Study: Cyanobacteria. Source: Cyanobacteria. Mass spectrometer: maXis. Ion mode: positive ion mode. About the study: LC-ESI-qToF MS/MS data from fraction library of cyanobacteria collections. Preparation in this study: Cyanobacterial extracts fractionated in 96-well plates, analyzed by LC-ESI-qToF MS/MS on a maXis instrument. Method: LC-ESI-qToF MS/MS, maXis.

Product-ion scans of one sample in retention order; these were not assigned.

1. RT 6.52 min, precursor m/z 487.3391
#mass/charge	Height
485.346	100
453.289	29
156.041	26
485.224	26
323.729	24
485.782	24
229.137	23
436.012	23
392.279	23
406.190	23

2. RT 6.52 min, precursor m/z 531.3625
#mass/charge	Height
529.368	100
497.807	51
231.057	32
529.824	31
336.117	30
452.126	30
497.851	29
134.089	28
451.191	26
129.066	25

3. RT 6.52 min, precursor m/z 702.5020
#mass/charge	Height
686.521	100
530.241	62
421.351	60
530.745	60
626.786	58
354.228	57
368.093	57
683.347	57
198.045	55
430.944	55

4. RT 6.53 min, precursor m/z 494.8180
#mass/charge	Height
360.027	100
383.152	100
395.736	94
433.133	91
395.234	88
424.281	83
478.323	82
226.950	78
374.217	77
411.138	75

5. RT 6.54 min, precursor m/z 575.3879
#mass/charge	Height
573.394	100
229.127	27
475.328	24
483.275	24
350.267	23
226.952	22
247.213	22
448.253	21
572.457	20
254.145	20

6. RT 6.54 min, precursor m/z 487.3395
#mass/charge	Height
485.345	100
485.791	35
288.918	33
301.205	29
401.144	28
461.775	27
365.137	26
402.251	25
166.080	24
377.991	24

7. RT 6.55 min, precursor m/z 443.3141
#mass/charge	Height
441.317	100
441.276	16
409.267	15
389.724	11
247.150	10
254.139	10
157.988	10
342.684	10
231.117	9
408.185	9

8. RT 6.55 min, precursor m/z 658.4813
#mass/charge	Height
177.111	100
554.279	96
370.043	93
525.329	87
315.283	84
285.993	80
381.770	79
220.932	75
487.278	75
538.314	75

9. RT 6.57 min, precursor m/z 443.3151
#mass/charge	Height
441.317	100
441.267	95
441.756	31
121.065	27
410.291	26
421.195	25
138.038	23
205.078	22
168.110	22
188.101	22

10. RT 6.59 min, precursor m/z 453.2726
#mass/charge	Height
442.303	100
177.113	86
240.121	77
209.183	74
122.104	73
133.081	71
391.708	70
351.202	69
266.171	64
122.066	60

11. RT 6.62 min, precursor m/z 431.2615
#mass/charge	Height
429.308	100
340.203	92
177.121	55
378.004	53
343.124	52
246.201	51
428.771	50
311.307	45
219.088	44
209.116	42

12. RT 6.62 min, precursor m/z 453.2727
#mass/charge	Height
351.206	100
227.199	92
371.155	71
351.324	62
327.036	59
351.707	57
210.203	56
450.276	56
450.801	56
352.197	55

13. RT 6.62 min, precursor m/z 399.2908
#mass/charge	Height
397.290	100
266.158	43
334.216	35
357.145	35
271.149	34
188.107	32
381.099	32
125.135	29
177.110	29
286.311	29

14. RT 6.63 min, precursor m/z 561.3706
#mass/charge	Height
558.347	100
520.267	97
521.220	87
177.118	84
519.204	81
552.385	81
303.154	75
369.118	72
453.126	71
550.226	69

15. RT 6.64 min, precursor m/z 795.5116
#mass/charge	Height
792.590	100
567.392	83
468.929	67
791.589	66
569.359	50
793.611	50
513.321	48
792.648	45
773.530	44
754.808	43

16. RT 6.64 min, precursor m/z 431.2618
#mass/charge	Height
226.949	100
429.320	67
421.185	42
429.273	42
389.270	41
420.272	39
284.132	38
302.133	38
271.074	37
340.214	37

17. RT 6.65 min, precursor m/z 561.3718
#mass/charge	Height
98.108	100
271.064	93
213.067	85
550.245	80
559.580	80
265.148	77
270.318	77
419.071	77
220.933	75
286.310	73

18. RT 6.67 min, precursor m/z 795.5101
#mass/charge	Height
792.594	100
791.587	90
265.178	68
522.252	56
222.135	44
314.284	42
735.919	42
513.348	40
113.134	39
577.651	38

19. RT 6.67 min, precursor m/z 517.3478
#mass/charge	Height
177.107	100
417.243	98
485.318	94
244.106	89
515.289	84
239.181	82
387.184	81
441.182	79
391.208	77
135.052	76

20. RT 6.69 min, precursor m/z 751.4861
#mass/charge	Height
748.563	100
377.206	66
336.219	63
737.743	61
272.316	59
377.071	59
505.758	58
678.288	58
749.913	58
226.952	57

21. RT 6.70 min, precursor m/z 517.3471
#mass/charge	Height
244.865	100
345.094	100
349.199	97
446.712	97
417.249	95
216.971	93
397.694	93
188.106	90
431.709	88
134.017	79

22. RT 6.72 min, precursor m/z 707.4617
#mass/charge	Height
703.541	100
155.082	82
704.414	75
704.534	71
627.931	70
220.929	64
311.252	64
702.679	61
641.258	57
705.892	57

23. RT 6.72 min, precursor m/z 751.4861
#mass/charge	Height
628.031	100
306.192	92
749.319	89
133.095	80
296.165	77
510.725	76
423.285	70
132.978	67
416.141	67
599.805	67

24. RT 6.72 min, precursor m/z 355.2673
#mass/charge	Height
353.264	100
271.273	76
287.124	73
295.289	73
313.180	73
320.136	70
230.168	69
288.923	69
157.117	66
321.069	66

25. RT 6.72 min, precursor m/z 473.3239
#mass/charge	Height
161.106	100
199.123	98
255.149	92
182.143	91
210.119	89
369.155	89
245.074	87
439.806	87
471.231	87
154.926	85

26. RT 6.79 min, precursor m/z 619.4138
#mass/charge	Height
311.245	100
351.219	83
534.762	82
605.431	75
617.291	71
357.209	66
428.404	66
614.239	65
557.190	62
617.358	62

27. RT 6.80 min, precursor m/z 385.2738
#mass/charge	Height
259.162	100
237.108	97
217.091	93
299.168	93
147.115	86
383.232	86
260.108	83
344.936	83
296.184	81
136.974	80

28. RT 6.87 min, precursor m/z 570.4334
#mass/charge	Height
553.432	100
371.223	55
554.435	36
133.083	28
474.231	16
235.101	16
301.223	16
360.103	16
226.952	15
549.334	15

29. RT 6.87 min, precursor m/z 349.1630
#mass/charge	Height
285.186	100
310.176	85
147.117	82
162.976	80
271.162	74
259.116	72
275.231	69
215.108	68
214.918	66
303.236	66

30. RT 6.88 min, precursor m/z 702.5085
#mass/charge	Height
269.147	100
386.185	95
430.923	90
508.210	86
529.279	85
588.087	81
699.412	81
133.088	76
235.138	76
428.931	75
